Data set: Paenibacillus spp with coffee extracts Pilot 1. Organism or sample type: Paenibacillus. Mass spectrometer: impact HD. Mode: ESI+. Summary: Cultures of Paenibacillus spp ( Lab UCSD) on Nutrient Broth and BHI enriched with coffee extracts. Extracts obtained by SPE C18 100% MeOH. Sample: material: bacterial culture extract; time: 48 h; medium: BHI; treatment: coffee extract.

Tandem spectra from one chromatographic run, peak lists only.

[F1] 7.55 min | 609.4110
	90.9404   1
	104.9594   1
	156.9604   1
	172.9540   1
	175.1115   1
	186.9717   2
	200.9320   1
	214.9475   1
	228.9655   1
	240.9493   2
	254.9684   2
	310.2927   1
	323.1451   1
	609.4092   100

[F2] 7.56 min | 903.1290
	117.0604   1
	172.9572   1
	233.1541   1
	240.9506   1
	807.0651   1
	822.5790   1
	842.9017   1
	843.2339   1
	843.5745   2
	872.5998   1
	873.6099   1
	874.1089   1
	901.6188   10
	903.1301   100

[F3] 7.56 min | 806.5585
	157.0954   3
	172.9551   1
	177.0968   1
	214.9489   1
	746.5144   1
	777.5350   11
	778.0377   8
	778.5390   3
	781.2017   1
	790.2130   1
	804.2112   1
	804.5452   3
	804.8735   2
	806.5583   100

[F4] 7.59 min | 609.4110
	104.9601   2
	172.9565   1
	176.0409   1
	176.9873   1
	184.8621   1
	186.9714   2
	214.9448   1
	228.9690   1
	240.9479   3
	244.9448   1
	254.9652   2
	329.1812   1
	607.4931   1
	609.4113   100

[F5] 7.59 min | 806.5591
	80.9938   1
	157.0934   2
	172.9551   1
	214.9455   1
	240.9460   1
	254.9704   1
	519.2628   1
	746.1716   1
	777.5367   3
	778.0333   1
	780.5280   1
	804.5386   1
	804.8715   1
	806.5582   100

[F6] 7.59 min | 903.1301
	117.0591   1
	157.0757   1
	172.9542   2
	240.9494   3
	822.5815   1
	823.5484   1
	823.8948   1
	843.2370   1
	843.5628   2
	843.8959   1
	857.5790   1
	857.9093   1
	901.6215   7
	903.1306   100

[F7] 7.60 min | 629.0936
	158.9381   3
	186.9715   4
	240.9505   6
	254.9631   5
	559.5053   4
	609.0746   2
	609.4091   26
	609.7474   20
	610.0774   8
	610.4106   4
	627.3488   3
	627.3887   3
	627.5269   4
	629.0919   100

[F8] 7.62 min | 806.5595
	99.0480   1
	157.0962   1
	215.1414   1
	240.9505   1
	254.9633   1
	519.2522   1
	745.8386   1
	775.5221   1
	778.0417   1
	780.1740   1
	780.5309   1
	804.2081   1
	804.5371   1
	806.5587   100

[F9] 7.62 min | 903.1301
	175.1098   1
	240.9493   3
	621.4173   1
	806.5663   2
	807.0532   1
	823.0703   1
	824.2412   1
	842.8998   2
	843.2327   3
	843.9022   1
	858.5847   1
	877.2621   1
	901.6190   9
	903.1307   100

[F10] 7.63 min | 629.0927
	104.9589   4
	172.9541   2
	176.0398   3
	186.9722   2
	214.9481   4
	228.9657   3
	240.9478   3
	609.4120   16
	609.7468   11
	610.0732   4
	627.3242   2
	627.4102   3
	627.5339   4
	629.0934   100

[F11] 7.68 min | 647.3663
	104.9590   5
	158.9392   2
	172.9553   3
	176.0429   3
	184.8654   2
	186.9718   4
	214.9458   3
	268.9815   2
	628.7612   10
	629.0932   7
	629.4226   5
	643.7701   7
	644.1066   5
	647.3659   100

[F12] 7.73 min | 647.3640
	104.9583   1
	172.9541   2
	184.8649   2
	186.9715   3
	214.9490   2
	608.4178   1
	628.7610   7
	629.0898   6
	629.4268   3
	629.7606   1
	643.7721   4
	644.0978   3
	644.4389   2
	647.3638   100

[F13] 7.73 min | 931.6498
	117.0596   2
	172.9550   1
	175.1078   2
	240.9493   1
	679.4561   1
	807.0590   2
	836.0880   1
	876.9258   1
	877.2537   2
	894.6020   1
	902.6251   2
	906.6071   2
	929.6577   2
	931.6497   100

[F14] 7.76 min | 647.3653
	104.9576   3
	186.9735   3
	254.9677   1
	608.4185   6
	609.4376   1
	628.7601   8
	629.0897   6
	629.4286   7
	629.7585   2
	643.7682   3
	644.1041   4
	644.4421   3
	644.7723   2
	647.3650   100

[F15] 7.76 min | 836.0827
	157.0915   2
	228.9656   1
	254.9687   2
	519.2531   2
	685.4352   17
	686.4428   6
	687.4407   2
	775.5219   2
	779.8588   3
	806.5590   3
	807.0616   3
	807.5546   1
	809.5450   2
	836.0820   100

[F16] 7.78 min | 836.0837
	157.0949   2
	240.9575   1
	685.4382   15
	686.4413   7
	687.4391   2
	779.5262   1
	779.8648   1
	780.2061   1
	806.5665   2
	807.0728   1
	813.8862   1
	814.5471   1
	834.5688   1
	836.0831   100

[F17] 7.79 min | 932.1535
	117.0596   1
	157.0751   1
	240.9486   1
	254.9723   2
	389.2448   1
	621.4269   1
	836.0725   1
	876.9243   2
	877.2685   3
	877.5990   2
	911.2723   1
	911.6268   1
	930.6432   6
	932.1531   100

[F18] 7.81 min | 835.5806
	157.0958   3
	172.9549   1
	206.1187   1
	254.9660   1
	685.4370   12
	686.4424   6
	687.4485   2
	779.8587   1
	809.2050   1
	809.5408   1
	814.2040   1
	814.5583   2
	832.5349   1
	835.5795   100

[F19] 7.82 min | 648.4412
	172.9543   3
	186.9738   4
	214.9463   3
	244.1083   3
	254.9638   3
	608.4161   17
	609.4268   6
	628.7595   16
	629.0950   15
	629.4324   6
	629.7601   3
	630.0961   3
	645.5445   3
	648.4411   100

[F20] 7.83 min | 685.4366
	104.9595   1
	186.9729   1
	519.2573   1
	520.2663   1
	628.7593   1
	629.0908   1
	647.3630   2
	662.7896   1
	682.7985   1
	683.3436   1
	685.4363   100

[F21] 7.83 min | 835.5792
	99.0525   1
	157.0954   2
	214.9469   1
	254.9668   1
	685.4391   11
	686.4377   6
	687.4316   1
	779.8651   2
	780.1990   1
	809.5512   1
	814.2115   1
	833.5262   1
	833.8871   1
	835.5798   100

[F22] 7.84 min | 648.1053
	172.9547   2
	176.0423   2
	186.9710   2
	214.9469   2
	240.9446   2
	254.9651   2
	608.4189   18
	609.4226   7
	628.7562   9
	629.0929   7
	629.4272   3
	629.7667   3
	645.5462   2
	648.1038   100

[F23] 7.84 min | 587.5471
	104.9599   6
	158.9354   2
	172.9540   3
	184.8644   3
	186.9711   3
	519.2592   38
	520.2604   11
	521.2654   3
	584.0502   3
	584.3959   4
	584.7405   2
	585.4417   4
	585.5251   3
	587.5474   100

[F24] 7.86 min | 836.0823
	157.0955   3
	240.9488   1
	254.9667   1
	519.2579   2
	685.4364   17
	686.4426   8
	687.4416   2
	779.5243   3
	779.8653   3
	780.2061   1
	813.5373   1
	814.2135   2
	833.8940   1
	836.0810   100

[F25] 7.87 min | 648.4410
	172.9567   2
	186.9724   2
	254.9648   1
	268.9829   1
	608.4207   23
	609.4296   7
	610.4297   2
	628.7571   5
	629.0947   5
	629.4237   3
	645.5574   3
	646.5488   1
	646.7540   1
	648.4403   100

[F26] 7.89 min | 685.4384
	172.9559   1
	519.2553   1
	682.1425   1
	682.4591   1
	685.4380   100

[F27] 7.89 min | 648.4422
	172.9562   2
	200.9310   1
	228.9633   1
	240.9502   2
	254.9658   2
	268.9830   1
	608.4203   13
	609.4255   4
	610.4367   1
	628.7615   2
	629.0953   3
	645.5530   4
	646.5580   1
	648.4413   100

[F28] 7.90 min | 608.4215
	104.9588   5
	158.9378   1
	172.9556   5
	176.0430   2
	176.9865   2
	186.9720   5
	228.9647   2
	240.9509   3
	254.9669   4
	266.8754   1
	323.1539   2
	606.3947   2
	608.4210   100

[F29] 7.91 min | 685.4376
	172.9563   1
	519.2624   1
	682.1284   1
	682.4648   1
	685.4377   100

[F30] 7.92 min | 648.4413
	104.9597   2
	172.9550   2
	176.0421   1
	186.9730   2
	240.9503   1
	244.1088   1
	254.9654   2
	447.2797   1
	608.4214   11
	609.4235   4
	628.7659   2
	645.5549   3
	646.5637   2
	648.4406   100

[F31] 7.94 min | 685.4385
	172.9555   1
	519.2582   1
	682.1342   1
	682.4688   1
	682.7991   1
	685.4381   100

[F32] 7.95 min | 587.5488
	90.9420   3
	104.9595   6
	172.9550   5
	176.0414   3
	184.8657   3
	186.9722   4
	289.1335   2
	519.2606   38
	520.2616   14
	521.2656   4
	584.3892   6
	585.4515   10
	585.5279   3
	587.5475   100

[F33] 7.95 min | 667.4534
	172.9564   6
	214.9475   5
	228.9642   5
	240.9509   5
	254.9651   6
	519.2573   25
	520.2631   12
	648.1097   33
	648.4407   42
	648.7767   24
	649.1119   13
	665.3572   34
	665.5591   4
	667.4547   100

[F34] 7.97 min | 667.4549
	172.9546   8
	176.0432   3
	186.9712   3
	254.9672   6
	519.2602   19
	520.2565   5
	648.1071   29
	648.4449   32
	648.7750   18
	649.1113   9
	649.4322   3
	664.4268   3
	665.3552   21
	667.4552   100

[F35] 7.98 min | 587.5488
	104.9587   6
	172.9559   6
	176.0445   2
	186.9718   4
	437.1830   2
	519.2599   30
	520.2624   12
	584.0588   3
	584.3917   6
	584.7333   5
	585.3844   2
	585.4501   12
	585.5300   5
	587.5493   100

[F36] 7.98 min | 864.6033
	104.9585   2
	157.0953   4
	172.9569   1
	240.9509   2
	254.9656   3
	268.9825   1
	813.5433   2
	814.2214   2
	835.5707   2
	861.5557   1
	862.2545   13
	862.5862   11
	862.9155   12
	864.6035   100

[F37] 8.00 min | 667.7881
	104.9579   3
	172.9566   3
	186.9735   4
	228.9624   3
	268.9837   3
	519.2579   20
	520.2599   5
	648.1075   35
	648.4387   22
	648.7731   13
	649.1164   3
	649.4457   4
	665.3564   10
	667.7894   100

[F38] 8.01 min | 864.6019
	157.0998   2
	172.9523   1
	214.9452   1
	240.9462   1
	254.9655   2
	813.5556   3
	813.8911   1
	847.5881   2
	847.9159   1
	848.2534   1
	862.2487   8
	862.5855   10
	862.9214   6
	864.6028   100

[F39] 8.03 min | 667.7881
	104.9576   2
	172.9556   3
	186.9739   3
	214.9468   3
	221.9503   2
	519.2548   11
	520.2656   2
	585.4438   2
	648.1048   21
	648.4386   22
	648.7741   12
	649.1093   2
	665.3497   5
	667.7881   100

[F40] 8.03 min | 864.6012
	64.9376   2
	157.0981   2
	172.9534   2
	186.9705   1
	206.1166   1
	254.9671   2
	813.8862   2
	847.5889   1
	847.9044   2
	862.2488   4
	862.5873   13
	862.9159   9
	863.0977   1
	864.6010   100

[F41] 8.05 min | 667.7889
	104.9586   2
	172.9548   2
	228.9635   3
	240.9487   2
	254.9671   1
	519.2540   7
	520.2571   3
	648.1022   12
	648.4391   13
	648.7728   7
	649.1086   3
	665.3503   3
	665.5472   2
	667.7861   100

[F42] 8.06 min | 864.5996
	157.0986   3
	240.9493   2
	254.9659   1
	765.2006   1
	813.5421   2
	813.8768   1
	840.5755   1
	847.5645   2
	847.9111   1
	848.2472   2
	862.2535   9
	862.5824   8
	862.9143   6
	864.5989   100

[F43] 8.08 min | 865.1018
	214.9489   3
	233.1570   2
	254.9640   2
	813.8881   2
	814.2188   3
	847.5609   3
	847.9009   2
	848.2715   2
	862.2536   4
	862.5894   8
	862.9240   6
	863.2595   3
	863.5890   3
	865.0991   100

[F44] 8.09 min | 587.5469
	104.9578   5
	120.9571   2
	172.9543   5
	176.0407   5
	186.9709   3
	519.2587   35
	520.2605   14
	521.2723   3
	584.3953   3
	584.7287   4
	585.0652   3
	585.4465   18
	585.5330   5
	587.5466   100

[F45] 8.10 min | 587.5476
	90.9414   3
	104.9583   6
	132.9579   2
	172.9528   4
	176.0414   2
	184.8673   3
	519.2572   35
	520.2622   14
	521.2620   2
	584.0559   3
	584.3973   4
	585.4464   19
	585.5333   3
	587.5468   100

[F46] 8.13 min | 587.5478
	64.9368   2
	104.9592   7
	172.9550   3
	186.9697   2
	228.9624   2
	519.2570   48
	520.2664   10
	521.2612   4
	529.4230   2
	584.3929   2
	585.0560   2
	585.4474   23
	585.5255   3
	587.5475   100

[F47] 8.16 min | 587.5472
	104.9573   6
	128.9244   2
	166.9821   2
	172.9578   5
	176.9882   2
	186.9724   5
	254.9633   2
	519.2576   42
	520.2589   12
	521.2602   3
	584.3953   3
	585.4475   16
	585.5257   3
	587.5469   100

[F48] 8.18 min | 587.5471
	104.9585   5
	172.9540   2
	176.0417   2
	176.9880   2
	186.9717   4
	191.0072   2
	209.0544   2
	519.2587   49
	520.2593   10
	521.2637   4
	584.3925   3
	585.4470   22
	585.5219   3
	587.5460   100

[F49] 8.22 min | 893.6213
	90.9399   4
	157.0950   6
	158.9402   6
	214.9451   5
	226.9323   9
	229.1202   12
	254.9629   5
	685.4329   8
	686.4440   6
	832.8973   4
	833.2312   6
	833.9000   4
	867.2487   9
	893.6201   100

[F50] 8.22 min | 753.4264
	88.0762   12
	89.0785   2
	519.2599   4
	685.4359   100
	686.4390   43
	687.4411   11
	688.4476   3
	750.1784   3
	750.5178   3
	750.8524   2

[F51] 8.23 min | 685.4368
	667.4526   1
	685.4368   100

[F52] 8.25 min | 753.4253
	88.0762   12
	685.4364   100
	686.4405   54
	687.4467   12
	688.4432   3
	750.5063   3

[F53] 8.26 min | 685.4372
	685.4365   100

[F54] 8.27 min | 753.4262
	88.0756   10
	685.4366   100
	686.4407   43
	687.4432   11

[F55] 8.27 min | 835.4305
	173.0536   3
	685.4369   100
	686.4408   43
	687.4433   11
	833.2313   3

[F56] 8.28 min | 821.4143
	158.1277   4
	685.4370   100
	686.4394   51
	687.4431   13
	688.4426   3
	703.4503   2
	818.2195   2

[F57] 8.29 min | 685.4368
	685.4366   100

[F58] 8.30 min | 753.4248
	88.0760   11
	685.4365   100
	686.4404   49
	687.4434   10
	688.4444   2

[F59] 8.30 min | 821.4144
	158.1287   3
	685.4371   100
	686.4398   45
	687.4453   12
	688.4415   3
	818.5528   3

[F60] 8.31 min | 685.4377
	685.4374   100
